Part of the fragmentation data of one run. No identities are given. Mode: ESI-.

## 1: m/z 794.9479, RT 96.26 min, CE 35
730.973 ... 100; 748.473 ... 15; 776.409 ... 6

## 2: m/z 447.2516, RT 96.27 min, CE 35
279.208 ... 34; 280.257 ... 100; 431.365 ... 11

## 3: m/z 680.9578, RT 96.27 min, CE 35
211.194 ... 88; 212.212 ... 55; 249.314 ... 77; 250.199 ... 54; 281.142 ... 36; 331.310 ... 31;
369.032 ... 50; 430.218 ... 37; 448.109 ... 48; 487.295 ... 35; 558.315 ... 38; 616.936 ... 31;
633.563 ... 50; 636.259 ... 100; 637.339 ... 32; 644.924 ... 35; 662.592 ... 96; 663.813 ... 78

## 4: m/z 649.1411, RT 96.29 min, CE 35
395.276 ... 7; 397.354 ... 6; 506.760 ... 7; 580.557 ... 4; 587.690 ... 23; 590.433 ... 10;
591.514 ... 7; 594.710 ... 6; 603.663 ... 6; 605.129 ... 100; 613.169 ... 4; 629.118 ... 6;
630.598 ... 4; 631.461 ... 25

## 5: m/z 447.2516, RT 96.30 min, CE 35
279.252 ... 25; 280.270 ... 100; 430.492 ... 5; 431.344 ... 5

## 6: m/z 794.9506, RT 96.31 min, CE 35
730.917 ... 100; 748.568 ... 20; 775.170 ... 6

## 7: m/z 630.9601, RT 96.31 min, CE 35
199.178 ... 23; 280.795 ... 31; 369.219 ... 28; 381.020 ... 71; 430.992 ... 34; 480.860 ... 46;
519.360 ... 34; 555.372 ... 20; 563.346 ... 76; 572.452 ... 24; 584.345 ... 39; 585.269 ... 54;
586.521 ... 47; 587.529 ... 22; 589.758 ... 79; 610.970 ... 19; 612.688 ... 53; 613.307 ... 100

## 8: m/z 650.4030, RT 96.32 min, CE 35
215.116 ... 67; 255.321 ... 81; 412.149 ... 9; 452.265 ... 29; 533.162 ... 5; 549.511 ... 5;
567.225 ... 12; 587.729 ... 27; 588.526 ... 8; 589.487 ... 17; 591.512 ... 7; 603.921 ... 16;
605.599 ... 25; 606.301 ... 100; 607.404 ... 5; 629.510 ... 9; 631.661 ... 37; 632.523 ... 23

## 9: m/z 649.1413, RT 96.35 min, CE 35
300.373 ... 5; 395.224 ... 5; 587.750 ... 6; 603.591 ... 11; 605.226 ... 100; 630.618 ... 19;
631.576 ... 26; 649.132 ... 4

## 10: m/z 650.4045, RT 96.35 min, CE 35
215.250 ... 80; 255.242 ... 87; 315.221 ... 6; 394.181 ... 9; 412.153 ... 5; 452.224 ... 21;
571.577 ... 4; 587.554 ... 14; 588.803 ... 14; 591.363 ... 4; 604.261 ... 17; 606.182 ... 100;
607.825 ... 4; 619.669 ... 4; 623.392 ... 4; 631.823 ... 35; 632.873 ... 6

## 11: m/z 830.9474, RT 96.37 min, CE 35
330.940 ... 46; 431.168 ... 79; 539.670 ... 35; 577.591 ... 39; 604.702 ... 40; 630.975 ... 39;
636.317 ... 31; 642.317 ... 66; 769.742 ... 51; 772.596 ... 47; 780.555 ... 39; 784.742 ... 50;
786.438 ... 48; 787.435 ... 62; 795.163 ... 40; 795.969 ... 43; 811.212 ... 100; 813.227 ... 47

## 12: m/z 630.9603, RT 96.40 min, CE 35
281.012 ... 53; 327.384 ... 27; 331.069 ... 93; 355.190 ... 25; 431.066 ... 64; 437.174 ... 28;
449.175 ... 32; 563.184 ... 100; 571.408 ... 66; 585.254 ... 85; 586.529 ... 55; 587.644 ... 46;
594.160 ... 40; 595.122 ... 27; 602.265 ... 40; 611.053 ... 60; 612.332 ... 77; 613.382 ... 76

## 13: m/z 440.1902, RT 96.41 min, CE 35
206.038 ... 4; 219.085 ... 11; 272.141 ... 4; 286.211 ... 6; 296.252 ... 6; 298.132 ... 11;
377.358 ... 7; 393.410 ... 5; 394.237 ... 7; 396.353 ... 6; 412.269 ... 17; 421.467 ... 14;
422.222 ... 100

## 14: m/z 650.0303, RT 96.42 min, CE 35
215.187 ... 100; 255.317 ... 70; 434.159 ... 7; 452.364 ... 34; 474.335 ... 5; 479.921 ... 5;
501.431 ... 5; 587.569 ... 5; 591.478 ... 9; 593.414 ... 5; 603.587 ... 7; 605.389 ... 35;
606.372 ... 20; 612.860 ... 6; 614.274 ... 10; 620.871 ... 6; 631.406 ... 31; 632.449 ... 10

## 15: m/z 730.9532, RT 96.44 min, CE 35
280.843 ... 70; 318.944 ... 45; 331.141 ... 56; 369.048 ... 33; 381.096 ... 45; 407.196 ... 28;
419.144 ... 70; 430.888 ... 33; 481.190 ... 28; 627.180 ... 27; 645.674 ... 30; 687.395 ... 78;
699.357 ... 35; 710.966 ... 25; 712.452 ... 100; 713.372 ... 96; 714.430 ... 47; 715.298 ... 31

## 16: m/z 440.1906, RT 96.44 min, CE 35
219.126 ... 9; 272.136 ... 6; 286.203 ... 5; 298.093 ... 7; 377.435 ... 7; 394.389 ... 8;
395.480 ... 4; 412.200 ... 15; 422.366 ... 100

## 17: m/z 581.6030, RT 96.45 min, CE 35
281.162 ... 11; 330.993 ... 21; 381.073 ... 20; 413.216 ... 13; 441.359 ... 12; 455.412 ... 8;
477.522 ... 9; 479.574 ... 11; 507.568 ... 8; 520.200 ... 10; 521.505 ... 26; 523.429 ... 21;
535.081 ... 25; 537.467 ... 59; 545.310 ... 40; 547.315 ... 23; 563.416 ... 100; 565.007 ... 16

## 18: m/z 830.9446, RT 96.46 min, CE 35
281.201 ... 30; 331.053 ... 73; 577.783 ... 31; 589.202 ... 19; 685.436 ... 40; 688.485 ... 51;
726.536 ... 20; 772.215 ... 21; 776.775 ... 62; 783.460 ... 23; 784.416 ... 100; 787.649 ... 35;
792.065 ... 55; 792.800 ... 36; 793.499 ... 23; 810.761 ... 32; 812.529 ... 63; 814.003 ... 76

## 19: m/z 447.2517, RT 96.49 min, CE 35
279.280 ... 100

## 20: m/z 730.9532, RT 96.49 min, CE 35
219.084 ... 22; 269.242 ... 30; 281.023 ... 64; 330.931 ... 100; 368.952 ... 36; 381.222 ... 26;
430.997 ... 31; 485.671 ... 27; 581.002 ... 27; 588.483 ... 22; 615.259 ... 26; 644.404 ... 28;
672.572 ... 22; 683.835 ... 32; 711.114 ... 33; 712.802 ... 53; 713.937 ... 60; 715.354 ... 60

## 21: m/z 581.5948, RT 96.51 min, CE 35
281.035 ... 8; 295.271 ... 7; 331.036 ... 7; 381.066 ... 22; 395.399 ... 6; 431.324 ... 6;
505.714 ... 6; 507.310 ... 19; 519.723 ... 11; 520.962 ... 14; 523.458 ... 9; 535.186 ... 11;
536.781 ... 7; 537.780 ... 22; 547.698 ... 9; 561.074 ... 8; 563.397 ... 100; 564.427 ... 16

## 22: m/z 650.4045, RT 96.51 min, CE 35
215.238 ... 46; 216.128 ... 24; 255.294 ... 55; 256.285 ... 40; 452.250 ... 16; 453.216 ... 34;
549.476 ... 19; 563.678 ... 14; 588.552 ... 18; 589.559 ... 20; 591.574 ... 46; 593.664 ... 17;
597.231 ... 30; 605.534 ... 25; 606.502 ... 22; 607.496 ... 65; 632.687 ... 43; 633.622 ... 100

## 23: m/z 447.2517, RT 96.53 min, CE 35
279.232 ... 100

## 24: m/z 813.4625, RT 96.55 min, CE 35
292.902 ... 8; 393.085 ... 10; 399.433 ... 7; 414.930 ... 4; 430.751 ... 7; 469.223 ... 7;
493.349 ... 10; 515.563 ... 5; 536.781 ... 9; 543.114 ... 4; 556.739 ... 15; 594.044 ... 7;
681.136 ... 5; 752.796 ... 10; 769.376 ... 17; 792.960 ... 100; 794.417 ... 28; 795.514 ... 28

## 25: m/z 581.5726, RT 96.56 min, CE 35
266.224 ... 7; 331.055 ... 20; 413.412 ... 14; 431.252 ... 11; 431.862 ... 7; 465.766 ... 8;
477.310 ... 7; 507.665 ... 8; 519.509 ... 13; 521.385 ... 12; 523.360 ... 7; 535.349 ... 10;
537.358 ... 15; 545.469 ... 8; 547.554 ... 6; 553.635 ... 7; 563.509 ... 100; 564.504 ... 6

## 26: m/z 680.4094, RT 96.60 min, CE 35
211.189 ... 26; 253.197 ... 9; 277.287 ... 100; 278.281 ... 47; 331.032 ... 13; 381.203 ... 17;
401.329 ... 19; 402.161 ... 12; 419.320 ... 10; 429.187 ... 20; 591.392 ... 12; 605.807 ... 10;
616.878 ... 12; 617.750 ... 15; 619.567 ... 12; 636.211 ... 22; 661.466 ... 93; 662.554 ... 44

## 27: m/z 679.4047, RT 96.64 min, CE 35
211.152 ... 22; 249.223 ... 26; 253.152 ... 16; 277.213 ... 100; 278.208 ... 89; 280.933 ... 18;
381.126 ... 23; 401.362 ... 25; 402.114 ... 23; 419.236 ... 33; 430.371 ... 12; 514.248 ... 20;
605.989 ... 12; 615.960 ... 13; 636.122 ... 75; 652.297 ... 14; 661.566 ... 77; 662.716 ... 40

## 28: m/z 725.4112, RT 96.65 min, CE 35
228.148 ... 5; 257.026 ... 5; 278.330 ... 15; 419.126 ... 6; 489.305 ... 5; 508.375 ... 8;
535.555 ... 5; 556.757 ... 7; 606.620 ... 6; 663.603 ... 5; 667.329 ... 6; 679.736 ... 66;
680.374 ... 100; 681.651 ... 7; 697.622 ... 7; 706.173 ... 5; 708.060 ... 19; 709.026 ... 7

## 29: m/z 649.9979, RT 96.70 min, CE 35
215.250 ... 100; 437.146 ... 6; 452.291 ... 50; 518.176 ... 4; 569.801 ... 7; 589.015 ... 6;
589.700 ... 5; 591.380 ... 11; 592.644 ... 4; 593.412 ... 4; 604.019 ... 5; 605.305 ... 49;
606.436 ... 14; 619.454 ... 6; 631.606 ... 27; 632.539 ... 21; 633.439 ... 7

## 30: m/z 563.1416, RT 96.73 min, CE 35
269.148 ... 100; 431.220 ... 20; 443.148 ... 8

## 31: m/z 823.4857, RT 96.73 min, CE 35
343.001 ... 17; 443.115 ... 36; 549.512 ... 28; 609.696 ... 13; 694.058 ... 26; 708.314 ... 17;
747.503 ... 23; 755.200 ... 28; 759.878 ... 19; 763.451 ... 28; 764.867 ... 17; 765.877 ... 20;
779.094 ... 45; 785.999 ... 44; 787.528 ... 100; 791.485 ... 27; 804.188 ... 22; 805.385 ... 84

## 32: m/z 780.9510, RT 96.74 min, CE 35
280.909 ... 14; 308.273 ... 6; 365.072 ... 7; 381.078 ... 15; 431.052 ... 7; 480.867 ... 10;
511.927 ... 6; 531.217 ... 14; 546.239 ... 9; 580.991 ... 8; 613.343 ... 6; 720.478 ... 17;
738.549 ... 9; 741.157 ... 9; 761.038 ... 11; 762.100 ... 13; 762.760 ... 100; 763.657 ... 8

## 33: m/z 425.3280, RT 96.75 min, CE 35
379.381 ... 16; 381.401 ... 17; 389.396 ... 17; 405.087 ... 4; 407.367 ... 100

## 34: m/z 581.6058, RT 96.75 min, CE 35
281.064 ... 10; 319.204 ... 5; 381.066 ... 16; 413.220 ... 8; 431.262 ... 13; 479.416 ... 9;
493.304 ... 14; 501.541 ... 7; 519.423 ... 17; 521.472 ... 31; 523.385 ... 7; 537.533 ... 22;
538.569 ... 7; 545.619 ... 7; 548.802 ... 5; 563.559 ... 100; 564.633 ... 5; 565.345 ... 5

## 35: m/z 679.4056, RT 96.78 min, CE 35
211.205 ... 10; 235.099 ... 5; 253.245 ... 6; 277.295 ... 100; 401.270 ... 21; 419.238 ... 16;
429.353 ... 5; 447.365 ... 6; 513.175 ... 11; 615.152 ... 5; 617.073 ... 8; 619.362 ... 6;
635.127 ... 37; 660.655 ... 9; 661.525 ... 11

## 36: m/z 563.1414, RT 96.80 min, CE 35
269.137 ... 100; 431.175 ... 24; 443.257 ... 7; 545.388 ... 5

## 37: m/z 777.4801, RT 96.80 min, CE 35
291.214 ... 42; 337.155 ... 14; 477.664 ... 12; 541.142 ... 12; 652.730 ... 12; 657.424 ... 15;
673.557 ... 15; 684.703 ... 13; 692.961 ... 15; 697.844 ... 16; 709.496 ... 100; 713.007 ... 62;
731.494 ... 27; 732.722 ... 25; 733.643 ... 34; 756.894 ... 26; 759.502 ... 77; 760.536 ... 15

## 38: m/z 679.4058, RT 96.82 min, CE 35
211.153 ... 12; 249.272 ... 8; 253.207 ... 6; 277.262 ... 100; 401.207 ... 26; 415.489 ... 6;
419.122 ... 15; 429.288 ... 7; 447.143 ... 6; 513.092 ... 21; 621.841 ... 5; 633.016 ... 4;
634.716 ... 12; 635.364 ... 16; 660.759 ... 9; 661.598 ... 14

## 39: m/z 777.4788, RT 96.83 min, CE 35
291.229 ... 100; 439.276 ... 19; 465.274 ... 18; 522.037 ... 21; 527.328 ... 41; 567.821 ... 22;
689.956 ... 20; 693.137 ... 25; 703.232 ... 26; 709.354 ... 99; 712.860 ... 58; 715.506 ... 22;
731.031 ... 32; 733.466 ... 75; 743.534 ... 24; 759.308 ... 41; 759.940 ... 64; 762.108 ... 18

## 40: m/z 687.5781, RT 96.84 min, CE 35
641.677 ... 100; 642.827 ... 7; 669.433 ... 8; 671.248 ... 7; 672.185 ... 4

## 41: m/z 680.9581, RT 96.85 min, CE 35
211.238 ... 11; 249.299 ... 11; 278.318 ... 100; 331.081 ... 9; 401.214 ... 11; 402.085 ... 10;
419.122 ... 19; 420.214 ... 20; 448.346 ... 13; 481.156 ... 11; 500.142 ... 8; 514.153 ... 17;
616.551 ... 8; 620.477 ... 10; 636.301 ... 48; 645.630 ... 11; 661.036 ... 15; 662.745 ... 35

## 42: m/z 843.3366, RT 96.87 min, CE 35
311.120 ... 7; 339.380 ... 9; 355.196 ... 19; 443.206 ... 20; 470.675 ... 9; 473.207 ... 8;
487.287 ... 67; 529.730 ... 7; 635.356 ... 32; 649.328 ... 10; 653.374 ... 48; 667.326 ... 100;
697.187 ... 6; 798.259 ... 9; 799.072 ... 26; 812.716 ... 10; 825.157 ... 22; 834.284 ... 7

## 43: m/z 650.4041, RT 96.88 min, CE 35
215.120 ... 100; 452.390 ... 41; 548.996 ... 5; 587.571 ... 16; 588.688 ... 15; 590.476 ... 4;
591.572 ... 5; 596.258 ... 6; 606.206 ... 67; 606.984 ... 8; 613.463 ... 7; 629.876 ... 7;
631.534 ... 37; 632.509 ... 42; 633.447 ... 7

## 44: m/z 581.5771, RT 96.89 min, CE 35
281.064 ... 5; 285.290 ... 5; 287.298 ... 5; 331.255 ... 8; 431.402 ... 5; 479.667 ... 5;
483.449 ... 7; 519.487 ... 13; 521.492 ... 23; 523.459 ... 19; 527.272 ... 5; 535.131 ... 13;
535.898 ... 8; 537.545 ... 25; 545.171 ... 6; 547.646 ... 10; 563.426 ... 100; 564.912 ... 7

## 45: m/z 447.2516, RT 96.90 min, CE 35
279.273 ... 27; 280.300 ... 100; 431.364 ... 5

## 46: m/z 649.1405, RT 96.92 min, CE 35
389.294 ... 7; 473.220 ... 5; 484.443 ... 5; 515.623 ... 5; 535.376 ... 4; 561.514 ... 5;
587.651 ... 11; 589.252 ... 4; 591.786 ... 7; 605.217 ... 100; 606.095 ... 4; 613.226 ... 7;
619.789 ... 5; 629.692 ... 5; 630.462 ... 7; 631.401 ... 11

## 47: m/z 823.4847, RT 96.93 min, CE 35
313.661 ... 15; 436.031 ... 10; 548.285 ... 31; 591.564 ... 10; 605.102 ... 22; 650.617 ... 13;
665.757 ... 10; 753.892 ... 28; 764.441 ... 48; 778.289 ... 42; 779.292 ... 18; 786.760 ... 10;
787.586 ... 13; 788.653 ... 24; 804.966 ... 100; 805.718 ... 35; 806.353 ... 40; 807.029 ... 22

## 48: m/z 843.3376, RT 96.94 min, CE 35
339.911 ... 13; 341.068 ... 20; 355.073 ... 12; 431.531 ... 9; 487.280 ... 68; 505.460 ... 10;
572.415 ... 10; 635.158 ... 52; 653.422 ... 43; 661.005 ... 11; 667.288 ... 100; 744.479 ... 10;
746.287 ... 13; 779.104 ... 14; 785.970 ... 8; 799.253 ... 43; 807.369 ... 11; 825.422 ... 17

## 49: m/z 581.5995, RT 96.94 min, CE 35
280.954 ... 7; 287.317 ... 5; 311.053 ... 9; 341.328 ... 8; 367.110 ... 7; 381.308 ... 8;
477.504 ... 5; 479.456 ... 13; 493.529 ... 8; 507.502 ... 10; 521.554 ... 19; 522.841 ... 6;
535.261 ... 17; 537.512 ... 21; 544.871 ... 10; 547.315 ... 9; 560.584 ... 6; 563.486 ... 100

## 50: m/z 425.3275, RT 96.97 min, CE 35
363.420 ... 47; 379.466 ... 17; 381.451 ... 10; 389.340 ... 21; 407.351 ... 100

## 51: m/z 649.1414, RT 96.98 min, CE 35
534.392 ... 4; 535.145 ... 4; 572.472 ... 5; 587.596 ... 11; 589.638 ... 5; 604.027 ... 20;
605.272 ... 100; 613.357 ... 4; 630.634 ... 7; 631.751 ... 27

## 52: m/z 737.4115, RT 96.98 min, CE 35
277.331 ... 14; 458.991 ... 5; 691.247 ... 100; 702.640 ... 5; 708.690 ... 5; 716.923 ... 5;
718.591 ... 15; 719.666 ... 18

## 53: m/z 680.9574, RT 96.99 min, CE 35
211.077 ... 13; 277.218 ... 85; 278.266 ... 100; 281.109 ... 17; 331.123 ... 14; 401.280 ... 13;
402.452 ... 24; 418.948 ... 17; 420.065 ... 14; 513.992 ... 21; 616.261 ... 13; 622.076 ... 12;
634.468 ... 18; 635.140 ... 17; 636.134 ... 11; 661.070 ... 15; 662.639 ... 31; 663.406 ... 13

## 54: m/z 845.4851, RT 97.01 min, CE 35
535.550 ... 6; 553.560 ... 20; 681.451 ... 8; 699.529 ... 100; 781.031 ... 31

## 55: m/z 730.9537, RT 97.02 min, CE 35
219.064 ... 14; 279.225 ... 19; 281.115 ... 100; 331.098 ... 63; 380.942 ... 30; 419.017 ... 11;
420.162 ... 18; 431.109 ... 18; 479.426 ... 14; 580.958 ... 36; 634.592 ... 13; 643.687 ... 14;
667.651 ... 12; 670.079 ... 31; 671.888 ... 21; 687.482 ... 21; 712.540 ... 67; 713.451 ... 58

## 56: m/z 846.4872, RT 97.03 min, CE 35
536.510 ... 4; 553.530 ... 8; 554.619 ... 8; 682.574 ... 4; 699.624 ... 36; 700.449 ... 100;
782.015 ... 6

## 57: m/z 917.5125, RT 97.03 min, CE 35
269.216 ... 49; 455.308 ... 79; 490.926 ... 25; 521.215 ... 60; 579.395 ... 31; 604.993 ... 40;
653.503 ... 29; 673.342 ... 47; 689.791 ... 39; 704.988 ... 51; 712.758 ... 30; 759.623 ... 19;
821.850 ... 54; 855.947 ... 100; 873.571 ... 37; 896.976 ... 56; 898.842 ... 24; 899.862 ... 43

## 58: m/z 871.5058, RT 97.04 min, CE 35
279.052 ... 32; 379.110 ... 55; 397.302 ... 100; 415.228 ... 7; 485.101 ... 9; 552.626 ... 11;
591.271 ... 78; 599.294 ... 23; 609.113 ... 28; 627.817 ... 11; 658.334 ... 7; 659.143 ... 78;
677.208 ... 28; 707.456 ... 17; 805.399 ... 9; 824.819 ... 13; 825.551 ... 8; 851.113 ... 22

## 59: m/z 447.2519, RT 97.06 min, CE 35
279.267 ... 100

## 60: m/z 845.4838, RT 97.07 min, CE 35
535.565 ... 6; 553.500 ... 17; 681.528 ... 8; 699.448 ... 100; 780.905 ... 18

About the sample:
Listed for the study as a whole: Petroselinum crispum, blank sample
Mass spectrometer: LTQ-FT (Thermo Fisher Scientific)
Sample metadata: treatment: greenhouse grown; tissue: shoot; cultivar: Paramount; organism: Petroselinum crispum
Project: LC-MS analysis of parsley
